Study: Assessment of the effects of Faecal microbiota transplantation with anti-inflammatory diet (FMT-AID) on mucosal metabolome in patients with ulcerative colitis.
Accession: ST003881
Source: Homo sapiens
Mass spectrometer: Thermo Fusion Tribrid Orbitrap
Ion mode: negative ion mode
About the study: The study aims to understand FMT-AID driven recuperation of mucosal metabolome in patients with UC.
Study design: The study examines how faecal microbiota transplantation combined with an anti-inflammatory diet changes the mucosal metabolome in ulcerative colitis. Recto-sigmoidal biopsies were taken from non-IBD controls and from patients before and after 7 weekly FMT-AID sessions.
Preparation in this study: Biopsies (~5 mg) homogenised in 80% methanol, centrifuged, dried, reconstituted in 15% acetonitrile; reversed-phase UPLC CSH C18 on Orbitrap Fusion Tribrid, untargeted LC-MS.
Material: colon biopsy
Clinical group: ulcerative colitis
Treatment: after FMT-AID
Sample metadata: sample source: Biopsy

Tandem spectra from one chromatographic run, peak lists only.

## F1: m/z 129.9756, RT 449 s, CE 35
m_z <- c(122.3563, 88.0398, 63.8678, 61.9879, 50.8848)
RelativeIntensity <- c(77, 167, 71, 1000, 77)

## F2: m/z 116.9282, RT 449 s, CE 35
m_z <- c(116.9279, 100.9253, 99.9252)
RelativeIntensity <- c(901, 49, 1000)

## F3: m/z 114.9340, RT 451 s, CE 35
m_z <- c(114.9334, 112.0355, 97.9308, 83.0648)
RelativeIntensity <- c(744, 63, 1000, 68)

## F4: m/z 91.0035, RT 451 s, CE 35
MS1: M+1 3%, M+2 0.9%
m_z <- c(88.3199, 84.4471, 76.9538, 67.9214, 54.3209, 53.2808)
RelativeIntensity <- c(935, 762, 1000, 743, 975, 771)

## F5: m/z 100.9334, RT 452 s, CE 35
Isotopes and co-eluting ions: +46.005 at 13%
m_z <- c(87.1455, 78.6750, 65.3590, 65.0571, 61.4260, 54.9341)
RelativeIntensity <- c(976, 895, 1000, 922, 857, 795)

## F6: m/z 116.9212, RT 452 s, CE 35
m_z <- c(100.9253, 99.9252)
RelativeIntensity <- c(50, 1000)

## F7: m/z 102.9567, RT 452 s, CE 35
m_z <- c(100.8265, 100.7605, 89.9820, 70.3027, 66.5161, 65.9842, 63.6400, 57.2811, 52.9936)
RelativeIntensity <- c(809, 937, 778, 774, 820, 1000, 780, 864, 842)

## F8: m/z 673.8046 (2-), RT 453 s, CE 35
m_z <- c(1331.1609, 673.8022, 664.7927, 241.0926, 210.9999, 184.0717, 173.4693, 166.0610, 128.0347, 96.9593)
RelativeIntensity <- c(96, 1000, 337, 75, 103, 275, 186, 101, 86, 190)

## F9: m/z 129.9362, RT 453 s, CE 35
m_z <- c(115.1524, 90.1054, 88.0398, 87.0064, 61.9879, 56.9325)
RelativeIntensity <- c(101, 74, 153, 72, 1000, 85)

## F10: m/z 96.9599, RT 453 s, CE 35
m_z <- c(96.9595, 79.9568, 78.9585)
RelativeIntensity <- c(1000, 352, 436)

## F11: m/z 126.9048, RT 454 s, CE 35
m_z <- c(126.9043, 93.9954, 85.4483, 73.4614, 50.7065, 50.5230, 50.1091)
RelativeIntensity <- c(1000, 71, 79, 70, 64, 63, 67)

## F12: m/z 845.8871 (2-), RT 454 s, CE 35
m_z <- c(1291.3441, 845.8847, 836.8787, 753.2139, 402.2132, 237.3757, 181.0973, 173.4701, 115.0505, 109.0163)
RelativeIntensity <- c(137, 1000, 294, 142, 204, 138, 308, 516, 538, 188)

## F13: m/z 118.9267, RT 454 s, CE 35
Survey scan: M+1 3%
m_z <- c(118.9261, 101.9236, 100.0316, 81.0826)
RelativeIntensity <- c(785, 1000, 127, 140)

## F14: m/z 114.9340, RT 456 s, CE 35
m_z <- c(114.9335, 97.9308, 80.0878, 66.3005, 63.5604, 56.6963, 53.6210, 53.1776, 51.7207)
RelativeIntensity <- c(761, 1000, 68, 75, 68, 81, 77, 78, 77)

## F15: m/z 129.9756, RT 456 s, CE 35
m_z <- c(108.0048, 88.0399, 86.1043, 61.9879)
RelativeIntensity <- c(89, 210, 89, 1000)

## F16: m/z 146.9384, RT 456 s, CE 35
m_z <- c(139.1157, 102.9482, 102.9372, 102.9313, 100.9329, 100.9253, 70.0777, 65.9531, 61.9879)
RelativeIntensity <- c(41, 59, 65, 324, 44, 52, 51, 43, 1000)

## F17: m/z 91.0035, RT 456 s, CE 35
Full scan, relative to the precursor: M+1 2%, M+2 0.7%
m_z <- c(69.7209, 68.4245, 62.9718, 61.2857, 54.6303)
RelativeIntensity <- c(854, 827, 897, 861, 1000)

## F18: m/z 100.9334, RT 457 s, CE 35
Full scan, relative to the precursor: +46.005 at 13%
m_z <- c(100.9324, 92.1968, 85.7058, 84.7903, 84.1478, 82.8469, 68.1024, 66.4848, 51.9343, 50.6333)
RelativeIntensity <- c(678, 710, 661, 694, 796, 668, 720, 712, 735, 1000)

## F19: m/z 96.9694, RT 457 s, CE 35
m_z <- c(79.9568, 78.9585)
RelativeIntensity <- c(821, 1000)

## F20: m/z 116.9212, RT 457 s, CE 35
m_z <- c(100.9254, 99.9252)
RelativeIntensity <- c(52, 1000)

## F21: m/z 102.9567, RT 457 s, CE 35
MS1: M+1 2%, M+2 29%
m_z <- c(90.3268, 88.9031, 82.9357, 65.3673, 65.1097, 61.7401, 59.3021, 55.5664, 54.6160)
RelativeIntensity <- c(673, 795, 723, 730, 825, 874, 1000, 826, 842)

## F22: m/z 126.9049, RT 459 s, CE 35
m_z <- c(126.9044, 111.0092, 104.5064, 69.7871, 64.3615, 60.2861, 55.2658, 50.0052)
RelativeIntensity <- c(1000, 82, 75, 70, 65, 72, 76, 70)

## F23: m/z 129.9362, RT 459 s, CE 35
m_z <- c(88.0399, 80.9022, 77.0482, 64.8994, 61.9879)
RelativeIntensity <- c(164, 76, 71, 73, 1000)

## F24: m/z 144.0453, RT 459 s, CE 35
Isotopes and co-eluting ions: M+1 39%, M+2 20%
m_z <- c(144.0447, 116.1368, 110.1505, 100.8939)
RelativeIntensity <- c(1000, 49, 48, 59)

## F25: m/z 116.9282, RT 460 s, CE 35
m_z <- c(116.9278, 100.9254, 99.9252)
RelativeIntensity <- c(862, 47, 1000)

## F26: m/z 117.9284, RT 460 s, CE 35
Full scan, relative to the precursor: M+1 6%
m_z <- c(117.9280, 110.1021, 101.9295, 101.9234, 100.9253, 99.9253, 89.9987, 85.0308, 82.8809, 65.0324)
RelativeIntensity <- c(913, 31, 38, 115, 1000, 166, 30, 35, 33, 31)

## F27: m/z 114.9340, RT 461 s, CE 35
m_z <- c(114.9334, 102.0409, 97.9308, 51.9351)
RelativeIntensity <- c(802, 71, 1000, 61)

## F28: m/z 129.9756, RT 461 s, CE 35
m_z <- c(88.0399, 61.9879, 61.9543)
RelativeIntensity <- c(153, 1000, 69)

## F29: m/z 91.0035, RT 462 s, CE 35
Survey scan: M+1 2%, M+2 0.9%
m_z <- c(84.7424, 76.5091, 68.4364, 62.3519, 56.3606, 53.1723, 52.3907)
RelativeIntensity <- c(884, 876, 1000, 900, 866, 812, 890)

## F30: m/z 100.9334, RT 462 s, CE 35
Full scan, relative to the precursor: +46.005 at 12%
m_z <- c(98.1682, 86.9288, 78.7857, 78.0044, 68.7868, 62.0985, 58.6282, 54.5468, 53.4036, 50.9067)
RelativeIntensity <- c(848, 824, 842, 855, 861, 741, 828, 1000, 780, 852)

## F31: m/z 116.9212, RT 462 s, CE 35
m_z <- c(100.9254, 99.9252)
RelativeIntensity <- c(50, 1000)

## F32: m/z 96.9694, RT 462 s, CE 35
m_z <- c(79.9568, 78.9585)
RelativeIntensity <- c(790, 1000)

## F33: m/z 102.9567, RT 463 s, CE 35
m_z <- c(98.1931, 86.7958, 85.6905, 73.2193, 69.8367, 62.8091, 56.3190, 51.8674, 50.5650)
RelativeIntensity <- c(830, 938, 1000, 948, 987, 992, 885, 867, 894)

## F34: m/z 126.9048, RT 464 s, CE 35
m_z <- c(126.9044, 95.3742, 95.2853, 81.5310, 72.1969, 63.8223, 55.6895, 54.1955, 52.6041)
RelativeIntensity <- c(1000, 86, 87, 87, 89, 89, 86, 90, 73)

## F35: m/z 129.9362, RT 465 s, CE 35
m_z <- c(114.9805, 108.8951, 88.8600, 88.0399, 63.9131, 61.9879)
RelativeIntensity <- c(65, 75, 60, 167, 72, 1000)

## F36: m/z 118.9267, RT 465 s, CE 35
m_z <- c(118.9260, 101.9290, 101.9236, 82.9757)
RelativeIntensity <- c(801, 186, 1000, 163)

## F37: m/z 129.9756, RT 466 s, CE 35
m_z <- c(97.9306, 88.0398, 82.9458, 61.9879)
RelativeIntensity <- c(103, 146, 82, 1000)

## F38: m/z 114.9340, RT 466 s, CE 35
m_z <- c(114.9335, 97.9307, 92.2999, 75.7981, 67.9388, 64.3270, 57.1049, 56.4617, 54.6667, 53.5867)
RelativeIntensity <- c(874, 1000, 67, 71, 66, 78, 66, 71, 77, 75)

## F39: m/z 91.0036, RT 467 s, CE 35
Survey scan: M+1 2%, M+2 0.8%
m_z <- c(79.5017, 78.5740, 68.9744)
RelativeIntensity <- c(950, 1000, 925)

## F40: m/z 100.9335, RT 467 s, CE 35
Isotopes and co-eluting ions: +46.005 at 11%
m_z <- c(100.9330, 57.8919)
RelativeIntensity <- c(942, 1000)

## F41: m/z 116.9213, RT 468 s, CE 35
m_z <- c(100.9254, 99.9252)
RelativeIntensity <- c(55, 1000)

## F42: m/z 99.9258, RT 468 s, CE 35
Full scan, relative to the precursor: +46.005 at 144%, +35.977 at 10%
m_z <- c(99.9251, 97.6072, 89.2253, 79.1416, 75.5966, 63.5171, 61.3617, 58.3384, 56.5123, 55.9497)
RelativeIntensity <- c(1000, 198, 213, 201, 194, 232, 229, 233, 212, 205)

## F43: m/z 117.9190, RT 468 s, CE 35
m_z <- c(117.9183, 101.9234, 100.9254, 99.9251, 91.0102, 62.8965)
RelativeIntensity <- c(127, 102, 1000, 146, 34, 32)

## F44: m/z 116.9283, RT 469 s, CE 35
m_z <- c(116.9279, 100.9253, 99.9252)
RelativeIntensity <- c(910, 59, 1000)

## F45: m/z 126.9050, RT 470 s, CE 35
m_z <- c(126.9044, 74.8493, 61.8515, 61.0189, 59.8331, 56.7607, 53.5268, 52.2074)
RelativeIntensity <- c(1000, 81, 85, 75, 83, 75, 79, 81)

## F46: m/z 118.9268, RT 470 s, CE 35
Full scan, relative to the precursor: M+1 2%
m_z <- c(118.9260, 101.9295, 101.9236)
RelativeIntensity <- c(777, 191, 1000)

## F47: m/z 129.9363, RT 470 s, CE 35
m_z <- c(124.3471, 116.4032, 101.5009, 100.5375, 87.8118, 80.1283, 68.7253, 61.9879, 61.8489, 60.6191)
RelativeIntensity <- c(85, 79, 79, 91, 87, 85, 96, 1000, 73, 86)

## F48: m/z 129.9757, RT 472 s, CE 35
m_z <- c(112.9540, 104.9107, 88.0397, 61.9879)
RelativeIntensity <- c(78, 73, 150, 1000)

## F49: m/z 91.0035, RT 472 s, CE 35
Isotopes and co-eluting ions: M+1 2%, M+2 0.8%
m_z <- c(85.9414, 58.6856, 56.0779, 55.5488, 52.1673)
RelativeIntensity <- c(905, 1000, 917, 994, 995)

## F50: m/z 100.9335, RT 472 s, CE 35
m_z <- c(100.9329, 92.0987, 83.0807)
RelativeIntensity <- c(1000, 911, 824)

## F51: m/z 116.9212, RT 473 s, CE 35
m_z <- c(100.9253, 99.9252)
RelativeIntensity <- c(41, 1000)

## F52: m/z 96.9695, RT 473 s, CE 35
m_z <- c(79.9568, 78.9585)
RelativeIntensity <- c(768, 1000)

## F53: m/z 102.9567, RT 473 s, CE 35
m_z <- c(87.4394, 85.3517, 83.4800, 72.1117, 71.9074, 66.6606, 57.9341)
RelativeIntensity <- c(963, 979, 946, 906, 999, 886, 1000)

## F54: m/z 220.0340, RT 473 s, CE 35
m_z <- c(143.9344, 112.0391, 99.9450, 60.0524)
RelativeIntensity <- c(582, 420, 1000, 364)

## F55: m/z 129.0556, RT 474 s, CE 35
m_z <- c(113.9257, 101.0054, 98.9385, 97.9307, 85.0289, 52.0546)
RelativeIntensity <- c(51, 34, 1000, 62, 56, 33)

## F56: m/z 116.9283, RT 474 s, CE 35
m_z <- c(116.9279, 100.9254, 99.9252)
RelativeIntensity <- c(901, 53, 1000)

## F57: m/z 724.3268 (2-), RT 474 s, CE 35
m_z <- c(724.3226, 715.3171, 339.1664, 181.0975, 173.4738, 173.4631, 164.0709, 145.0611, 115.0506, 113.0714)
RelativeIntensity <- c(1000, 251, 70, 124, 81, 116, 104, 69, 284, 65)

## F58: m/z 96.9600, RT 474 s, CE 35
m_z <- c(96.9595, 79.9568, 78.9585)
RelativeIntensity <- c(1000, 343, 497)

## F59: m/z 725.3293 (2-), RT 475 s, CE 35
m_z <- c(725.3244, 716.3173, 715.8171, 224.1392, 181.0972, 173.4694, 164.0709, 145.0609, 115.0507, 113.0715)
RelativeIntensity <- c(1000, 329, 149, 144, 206, 124, 175, 190, 446, 130)

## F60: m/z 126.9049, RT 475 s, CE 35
m_z <- c(126.9043, 111.6499, 111.4402, 102.7069, 87.5178, 87.3642, 64.0666, 57.6367, 56.7495, 54.2538)
RelativeIntensity <- c(1000, 104, 99, 110, 105, 115, 104, 108, 115, 120)

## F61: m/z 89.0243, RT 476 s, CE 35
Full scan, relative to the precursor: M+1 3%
m_z <- c(89.0239, 73.9253)
RelativeIntensity <- c(1000, 43)

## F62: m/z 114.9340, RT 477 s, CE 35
m_z <- c(114.9334, 108.8697, 97.9308, 75.6655, 63.8571, 61.3446, 54.4898, 50.7116)
RelativeIntensity <- c(950, 91, 1000, 82, 82, 74, 69, 75)

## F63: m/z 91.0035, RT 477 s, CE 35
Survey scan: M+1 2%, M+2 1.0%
m_z <- c(85.5480, 59.8192, 58.7225, 58.2215, 53.1007, 52.3252)
RelativeIntensity <- c(1000, 924, 856, 978, 842, 852)

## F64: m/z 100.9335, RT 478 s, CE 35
m_z <- c(100.9330, 76.2988, 66.6624, 66.4035, 64.9011, 60.0034, 58.1304, 58.1251)
RelativeIntensity <- c(1000, 867, 854, 855, 916, 930, 832, 969)

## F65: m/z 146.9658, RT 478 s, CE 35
m_z <- c(102.9479, 102.9371, 102.9314, 100.9330, 61.9879)
RelativeIntensity <- c(56, 69, 319, 46, 1000)

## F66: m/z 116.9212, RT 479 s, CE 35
m_z <- c(100.9254, 99.9252)
RelativeIntensity <- c(52, 1000)

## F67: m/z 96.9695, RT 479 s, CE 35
m_z <- c(79.9568, 78.9585)
RelativeIntensity <- c(773, 1000)

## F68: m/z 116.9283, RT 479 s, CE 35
m_z <- c(116.9279, 100.9254, 99.9252)
RelativeIntensity <- c(875, 61, 1000)

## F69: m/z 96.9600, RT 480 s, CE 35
m_z <- c(96.9596, 79.9568, 78.9585)
RelativeIntensity <- c(1000, 361, 565)

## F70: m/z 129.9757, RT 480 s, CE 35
m_z <- c(88.0398, 85.0173, 73.9137, 61.9879)
RelativeIntensity <- c(151, 92, 78, 1000)

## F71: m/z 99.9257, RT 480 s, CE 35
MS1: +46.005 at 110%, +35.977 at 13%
m_z <- c(99.9253, 91.5745, 60.7877)
RelativeIntensity <- c(1000, 161, 137)

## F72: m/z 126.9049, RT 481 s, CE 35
m_z <- c(126.9044, 87.8955, 82.9887, 69.0085, 57.0464, 56.9799)
RelativeIntensity <- c(1000, 101, 104, 87, 109, 98)

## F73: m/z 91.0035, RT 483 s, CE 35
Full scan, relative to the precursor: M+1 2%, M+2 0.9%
m_z <- c(77.7027, 64.3822, 63.7235, 56.4550, 56.3821, 54.0297, 52.7984)
RelativeIntensity <- c(952, 892, 968, 832, 925, 1000, 877)

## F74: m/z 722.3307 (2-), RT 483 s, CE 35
m_z <- c(722.3267, 713.3210, 704.3154, 394.2081, 241.1184, 240.1346, 197.1286, 173.4688, 128.0348, 96.0083)
RelativeIntensity <- c(1000, 528, 179, 159, 845, 98, 336, 73, 77, 75)

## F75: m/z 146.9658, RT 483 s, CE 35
m_z <- c(117.1581, 103.0536, 102.9371, 102.9315, 101.9332, 100.9253, 100.9128, 65.9730, 61.9879, 52.9224)
RelativeIntensity <- c(59, 48, 110, 292, 47, 61, 49, 55, 1000, 48)

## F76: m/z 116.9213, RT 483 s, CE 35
m_z <- c(100.9254, 99.9252)
RelativeIntensity <- c(54, 1000)

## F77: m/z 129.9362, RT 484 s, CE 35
m_z <- c(108.9967, 97.9307, 88.0397, 61.9879, 56.9946)
RelativeIntensity <- c(94, 110, 223, 1000, 92)

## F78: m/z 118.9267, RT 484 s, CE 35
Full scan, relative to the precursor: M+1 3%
m_z <- c(118.9261, 101.9294, 101.9236, 60.0306)
RelativeIntensity <- c(992, 130, 1000, 109)

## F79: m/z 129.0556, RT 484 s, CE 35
m_z <- c(113.9255, 98.9386, 97.9307, 85.0289)
RelativeIntensity <- c(47, 1000, 51, 81)

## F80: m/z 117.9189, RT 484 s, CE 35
m_z <- c(101.9234, 100.9254, 99.9284, 99.9253)
RelativeIntensity <- c(113, 1000, 36, 157)

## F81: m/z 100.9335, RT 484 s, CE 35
m_z <- c(90.6914, 90.1109, 71.6716, 70.6065, 70.3583, 65.3276, 61.2978, 61.0074, 60.0956, 52.1230)
RelativeIntensity <- c(923, 973, 914, 874, 864, 979, 900, 1000, 845, 912)

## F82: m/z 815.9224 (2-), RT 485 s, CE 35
m_z <- c(815.9194, 806.9146, 698.3676, 256.1293, 212.1394, 173.4667, 145.0975, 128.0347, 127.0509, 124.0396)
RelativeIntensity <- c(925, 94, 93, 421, 263, 119, 195, 1000, 87, 57)

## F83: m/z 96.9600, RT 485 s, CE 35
m_z <- c(96.9595, 79.9569, 78.9585, 59.9659)
RelativeIntensity <- c(1000, 381, 523, 17)

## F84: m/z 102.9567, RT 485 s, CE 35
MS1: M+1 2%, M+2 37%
m_z <- c(95.6447, 80.4893, 72.9212, 72.4974, 71.3231, 54.9313)
RelativeIntensity <- c(874, 977, 871, 942, 1000, 877)

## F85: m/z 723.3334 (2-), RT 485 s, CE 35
m_z <- c(723.3291, 714.3216, 713.8193, 704.8152, 242.1211, 241.1184, 240.1339, 197.1284, 173.4707, 96.0083)
RelativeIntensity <- c(1000, 292, 270, 131, 252, 784, 139, 432, 167, 168)

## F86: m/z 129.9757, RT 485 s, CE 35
m_z <- c(88.0398, 83.0269, 61.9879)
RelativeIntensity <- c(186, 106, 1000)

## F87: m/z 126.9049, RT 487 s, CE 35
m_z <- c(126.9044, 124.6782, 119.3133, 94.1673, 92.3456, 79.8452, 77.9167, 75.3323, 71.3466, 65.6503)
RelativeIntensity <- c(1000, 99, 98, 98, 103, 114, 121, 98, 87, 95)

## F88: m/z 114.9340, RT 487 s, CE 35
m_z <- c(114.9335, 111.6443, 97.9307, 80.4139, 78.2513, 69.0616, 56.4341, 50.1855)
RelativeIntensity <- c(987, 101, 1000, 77, 67, 78, 88, 68)

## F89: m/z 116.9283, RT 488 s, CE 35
m_z <- c(116.9279, 100.9253, 99.9252)
RelativeIntensity <- c(881, 61, 1000)

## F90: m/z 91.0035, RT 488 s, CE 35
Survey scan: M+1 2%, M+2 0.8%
m_z <- c(89.1900, 73.0246, 72.2189, 71.8643, 53.0117, 52.6487, 50.8533)
RelativeIntensity <- c(833, 935, 818, 769, 690, 806, 1000)

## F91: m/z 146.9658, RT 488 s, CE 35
m_z <- c(146.9648, 102.9370, 102.9314, 100.9331, 100.9253, 99.9252, 61.9879)
RelativeIntensity <- c(48, 80, 298, 61, 63, 52, 1000)

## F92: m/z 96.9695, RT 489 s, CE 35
m_z <- c(79.9568, 78.9585)
RelativeIntensity <- c(673, 1000)

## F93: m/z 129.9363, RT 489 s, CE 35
m_z <- c(110.1517, 104.9198, 88.0398, 61.9879, 58.0881)
RelativeIntensity <- c(70, 69, 113, 1000, 66)

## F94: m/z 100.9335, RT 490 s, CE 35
m_z <- c(100.9331, 83.9368, 68.9759, 66.9394)
RelativeIntensity <- c(1000, 773, 602, 746)

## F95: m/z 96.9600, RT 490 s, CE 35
m_z <- c(96.9595, 79.9568, 78.9585, 71.9316)
RelativeIntensity <- c(1000, 392, 512, 18)

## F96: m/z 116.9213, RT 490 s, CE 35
m_z <- c(100.9254, 99.9252)
RelativeIntensity <- c(71, 1000)

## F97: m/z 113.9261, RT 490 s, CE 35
m_z <- c(113.9255, 103.6887, 97.9308, 76.2358, 75.1363, 66.6226, 63.6358, 62.5149, 56.8147, 50.7684)
RelativeIntensity <- c(944, 171, 1000, 166, 209, 210, 179, 198, 190, 182)

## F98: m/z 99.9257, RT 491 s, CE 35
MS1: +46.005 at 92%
m_z <- c(99.9252, 68.9510, 65.8823, 51.0710)
RelativeIntensity <- c(1000, 174, 152, 141)

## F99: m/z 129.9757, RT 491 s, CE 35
m_z <- c(97.9307, 91.0846, 88.0398, 61.9879)
RelativeIntensity <- c(101, 77, 196, 1000)

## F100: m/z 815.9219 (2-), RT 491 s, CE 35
m_z <- c(1630.0760, 815.9160, 683.5154, 294.8277, 256.1294, 215.4021, 212.1387, 173.4670, 128.0345, 78.9411)
RelativeIntensity <- c(300, 718, 283, 272, 435, 318, 390, 550, 1000, 283)

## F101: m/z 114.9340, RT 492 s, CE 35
m_z <- c(114.9334, 97.9308, 83.7883, 83.2274, 75.7664, 70.5926, 67.5315, 64.5328, 57.6268, 52.3317)
RelativeIntensity <- c(817, 1000, 77, 77, 74, 82, 84, 75, 81, 79)

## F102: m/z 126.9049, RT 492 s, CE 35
m_z <- c(126.9044, 119.4546, 84.6644, 79.5086, 75.7090, 69.6333, 57.4069, 53.9875, 52.9637)
RelativeIntensity <- c(1000, 82, 86, 89, 89, 105, 87, 95, 77)

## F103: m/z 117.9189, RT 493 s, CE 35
m_z <- c(101.9233, 100.9254, 99.9251)
RelativeIntensity <- c(158, 1000, 186)

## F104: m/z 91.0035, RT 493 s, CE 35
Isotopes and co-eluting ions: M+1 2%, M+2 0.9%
m_z <- c(59.9851)
RelativeIntensity <- c(1000)

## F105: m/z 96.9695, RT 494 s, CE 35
m_z <- c(81.3432, 79.9568, 78.9585, 60.4127, 55.4344, 52.6818)
RelativeIntensity <- c(32, 601, 1000, 31, 32, 32)

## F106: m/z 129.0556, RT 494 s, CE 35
m_z <- c(98.9386, 85.0290, 81.9358, 65.9220, 62.8910)
RelativeIntensity <- c(1000, 68, 40, 33, 30)

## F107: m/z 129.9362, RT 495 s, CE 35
m_z <- c(98.1195, 88.0397, 81.9894, 61.9879)
RelativeIntensity <- c(121, 278, 124, 1000)

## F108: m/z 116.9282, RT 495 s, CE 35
m_z <- c(116.9278, 100.9254, 99.9252)
RelativeIntensity <- c(927, 67, 1000)

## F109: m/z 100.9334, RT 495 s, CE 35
m_z <- c(88.2334, 81.5783, 75.4048, 72.0302, 52.9519)
RelativeIntensity <- c(1000, 974, 944, 899, 767)

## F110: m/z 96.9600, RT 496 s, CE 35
m_z <- c(96.9595, 79.9568, 78.9585)
RelativeIntensity <- c(1000, 444, 677)

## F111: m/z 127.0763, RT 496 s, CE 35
m_z <- c(127.0752, 50.9864)
RelativeIntensity <- c(1000, 577)

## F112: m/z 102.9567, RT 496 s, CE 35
m_z <- c(99.2490, 91.2968, 87.5024, 53.8567)
RelativeIntensity <- c(931, 858, 887, 1000)

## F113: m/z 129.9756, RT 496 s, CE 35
m_z <- c(107.1970, 92.5648, 91.3159, 88.0397, 79.4585, 79.3683, 63.9732, 61.9879, 57.7464, 56.8065)
RelativeIntensity <- c(75, 70, 77, 154, 81, 70, 71, 1000, 77, 78)

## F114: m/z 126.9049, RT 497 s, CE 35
m_z <- c(126.9043, 116.3735, 96.7896, 88.8753, 73.7900, 73.7740, 56.5096)
RelativeIntensity <- c(1000, 77, 85, 72, 66, 72, 65)

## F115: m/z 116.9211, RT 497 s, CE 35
m_z <- c(100.9254, 99.9252)
RelativeIntensity <- c(63, 1000)

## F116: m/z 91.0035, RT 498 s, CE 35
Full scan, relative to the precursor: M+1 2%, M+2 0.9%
m_z <- c(84.8803, 81.6929, 79.3770, 65.8024, 54.6389, 50.6731)
RelativeIntensity <- c(983, 1000, 896, 876, 783, 853)

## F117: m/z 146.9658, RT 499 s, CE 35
m_z <- c(125.9255, 102.9372, 102.9315, 100.9253, 61.9879, 58.9948)
RelativeIntensity <- c(58, 82, 340, 66, 1000, 48)

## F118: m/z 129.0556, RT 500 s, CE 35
m_z <- c(101.8830, 98.9386, 97.9306, 85.0289)
RelativeIntensity <- c(34, 1000, 76, 55)
